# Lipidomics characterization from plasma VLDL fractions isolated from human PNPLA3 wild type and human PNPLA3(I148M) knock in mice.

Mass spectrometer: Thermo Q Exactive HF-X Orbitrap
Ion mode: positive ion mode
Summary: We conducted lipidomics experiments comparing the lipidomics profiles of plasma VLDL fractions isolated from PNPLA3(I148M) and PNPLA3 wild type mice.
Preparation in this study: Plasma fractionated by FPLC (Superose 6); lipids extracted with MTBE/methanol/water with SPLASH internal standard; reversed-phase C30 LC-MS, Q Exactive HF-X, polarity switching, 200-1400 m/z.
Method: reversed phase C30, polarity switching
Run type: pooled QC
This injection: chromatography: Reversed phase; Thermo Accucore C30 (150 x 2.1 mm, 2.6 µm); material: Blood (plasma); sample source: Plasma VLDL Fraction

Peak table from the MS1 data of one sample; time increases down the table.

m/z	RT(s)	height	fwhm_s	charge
563.443	1028	7.5e5	11	1
787.668	1033	5.9e6	10	1
980.278	1057	3.5e7	5	1
1007.289	1057	2.2e6	5	1
1033.304	1057	2.0e6	5	1
1051.315	1057	1.8e6	5	1
1048.319	1057	1.0e6	6	1
1047.320	1057	7.6e5	5	-
327.250	1058	1.8e6	391	-
961.830	1059	9.3e5	7	1
563.533	1062	1.1e6	181	-
801.684	1069	1.4e6	10	1
989.861	1076	3.1e6	6	1
947.911	1076	9.5e5	7	1
967.880	1077	2.9e6	7	1
1054.297	1088	2.9e7	5	1
1082.313	1088	2.0e6	5	1
1125.335	1088	1.7e6	5	1
1081.308	1088	1.5e6	5	-
1107.323	1089	1.5e6	5	1
1122.338	1089	1.0e6	5	1
533.540	1089	8.4e5	134	1
209.176	1099	1.2e6	502	-
815.700	1101	3.1e6	10	1
989.861	1109	6.2e6	6	1
967.880	1109	5.7e6	6	1
947.911	1109	1.4e6	6	1
984.908	1109	1.2e6	4	1
1012.936	1109	7.7e5	6	1
1055.943	1109	7.5e5	6	1
1196.356	1114	7.6e5	5	1
1128.316	1114	2.3e7	5	1
1156.332	1114	1.6e6	5	1
1155.326	1114	1.2e6	5	-
1181.341	1114	1.1e6	5	1
1199.353	1114	1.1e6	5	-
940.739	1148	7.9e5	5	1
721.585	1149	8.2e5	120	1
217.104	1151	1.1e6	439	-
591.564	1153	1.3e6	111	1
966.754	1162	2.2e6	5	1
408.308	1164	1.1e6	279	-
343.172	1167	1.6e6	372	-
561.572	1173	7.6e5	111	-
947.710	1175	1.0e6	6	1
942.754	1176	4.9e6	5	1
992.770	1176	3.7e6	5	1
968.770	1189	7.4e6	6	1
973.725	1189	1.1e6	6	1
868.739	1192	1.8e6	8	-
869.742	1194	9.9e5	9	-
892.739	1194	1.2e6	8	1
918.754	1195	4.4e6	8	1
923.710	1195	7.6e5	8	1
942.754	1197	7.3e5	6	1
944.770	1200	1.5e7	6	1
949.725	1200	2.3e6	6	1
1015.807	1200	1.3e6	5	1
947.780	1201	9.5e5	6	-
894.754	1207	4.1e6	8	1
994.785	1208	2.8e6	6	1
868.739	1208	2.5e6	6	1
918.754	1209	1.8e6	6	1
968.770	1209	3.0e6	5	1
818.723	1211	1.4e6	9	-
925.725	1212	1.6e6	11	1
819.726	1212	8.0e5	10	1
991.807	1213	8.0e5	6	-
619.596	1215	1.3e6	77	-
844.738	1217	3.6e6	16	1
870.754	1218	1.3e7	8	1
975.741	1218	7.3e5	6	1
970.785	1218	8.3e6	6	1
941.791	1218	9.9e5	7	1
875.710	1219	1.8e6	7	1
899.710	1219	1.3e6	9	1
894.754	1220	8.9e6	9	1
944.770	1220	4.0e6	5	1
271.151	1222	2.0e6	393	-
896.769	1223	2.1e7	9	1
901.725	1223	2.6e6	8	1
967.807	1223	1.6e6	10	1
868.738	1226	8.3e5	5	1
589.603	1229	8.4e5	94	-
946.785	1229	3.4e7	5	1
951.741	1229	2.6e6	6	1
1017.823	1229	2.0e6	6	1
941.791	1230	1.3e6	6	1
870.754	1230	1.8e7	6	1
908.770	1230	7.3e5	7	1
920.770	1231	5.4e7	5	1
925.725	1231	4.3e6	6	1
875.710	1231	1.8e6	7	1
968.914	1231	7.9e5	4	1
991.807	1231	3.4e6	5	1
973.803	1231	1.1e6	20	-
884.770	1235	1.4e6	6	1
858.754	1235	1.7e6	7	1
844.738	1237	1.0e6	6	1
922.785	1239	2.6e7	8	-
927.740	1239	2.4e6	7	1
993.823	1240	1.7e6	7	1
923.788	1241	1.7e7	8	1
901.725	1241	3.5e6	5	1
908.769	1241	9.3e5	6	1
896.770	1241	3.7e7	5	1
967.806	1241	2.3e6	5	1
794.722	1242	9.2e5	7	1
917.791	1246	2.4e6	6	1
846.754	1246	3.4e7	7	1
851.709	1246	3.4e6	6	1
849.763	1247	1.6e6	7	-
820.738	1247	4.5e6	11	1
903.740	1249	5.7e6	6	1
898.785	1249	9.0e7	6	1
969.822	1249	6.3e6	5	1
927.817	1249	1.3e6	6	1
224.691	1249	8.5e5	5	2
915.813	1251	1.0e6	5	1
939.810	1251	9.0e5	6	-
599.502	1251	7.2e5	5	1
872.770	1251	1.7e8	5	1
943.807	1251	1.2e7	5	1
218.187	1251	1.7e6	5	2
218.194	1251	1.2e6	5	2
940.813	1251	1.0e6	5	-
218.438	1251	1.0e6	5	-
575.503	1251	8.8e5	6	1
218.445	1251	7.6e5	5	-
893.699	1252	1.5e6	6	1
877.725	1252	1.1e7	7	1
661.662	1252	7.2e5	75	1
972.800	1254	1.8e6	5	1
948.801	1255	1.7e7	5	1
1019.839	1255	1.1e6	5	1
953.756	1255	9.8e5	5	1
700.630	1255	1.0e6	6	-
993.823	1257	2.7e6	6	1
922.786	1257	4.7e7	5	1
927.740	1257	3.6e6	6	1
910.786	1258	8.5e5	13	1
896.770	1259	9.6e6	5	1
974.816	1259	2.4e6	6	1
901.725	1259	7.5e5	5	1
886.785	1260	3.5e6	6	1
860.770	1261	6.0e6	6	1
862.777	1262	1.3e6	5	-
851.678	1263	9.5e5	7	-
369.351	1263	7.5e5	7	1
924.801	1265	2.2e7	7	1
929.756	1265	1.7e6	6	1
995.838	1265	1.3e6	7	1
903.741	1266	2.5e6	4	1
898.785	1267	3.2e7	5	1
969.823	1267	1.9e6	5	1
872.770	1269	8.1e6	5	1
951.819	1269	2.6e6	16	1
850.726	1270	1.4e6	5	1
871.842	1270	9.5e5	5	-
900.835	1270	1.7e7	3	1
207.451	1270	2.5e6	5	2
207.702	1270	1.3e6	5	-
833.745	1270	7.9e5	7	-
986.906	1270	7.5e5	6	-
829.798	1271	2.9e8	5	1
834.752	1271	1.3e7	6	1
570.546	1271	4.7e6	6	1
856.809	1271	1.6e6	5	-
882.825	1271	1.5e6	4	1
896.840	1271	1.1e6	5	1
899.830	1271	1.0e6	4	-
828.792	1271	1.9e7	5	-
857.829	1271	4.8e6	5	1
207.445	1271	2.8e6	6	2
523.471	1271	1.8e6	5	1
872.840	1271	1.7e6	5	1
207.695	1271	1.6e6	6	-
885.821	1271	1.2e6	5	1
829.869	1272	2.1e6	3	1
424.363	1272	9.4e5	389	-
936.800	1272	7.3e5	5	-
822.754	1273	6.0e6	6	1
245.124	1273	3.9e6	620	-
225.202	1273	7.2e5	6	-
905.756	1273	3.9e6	5	1
900.800	1274	1.0e8	5	1
225.195	1274	1.2e6	5	2
617.634	1274	9.2e5	38	-
730.681	1274	7.5e5	4	-
225.446	1274	7.1e5	5	-
971.838	1274	7.0e6	5	1
953.828	1274	9.5e5	5	1
929.828	1275	1.6e6	8	-
601.518	1275	1.5e6	6	-
311.045	1275	1.2e6	339	-
796.738	1275	7.3e5	6	1
1032.898	1275	7.8e5	6	-
218.691	1276	3.0e6	6	2
250.987	1276	1.2e6	531	-
916.831	1276	1.0e6	5	-
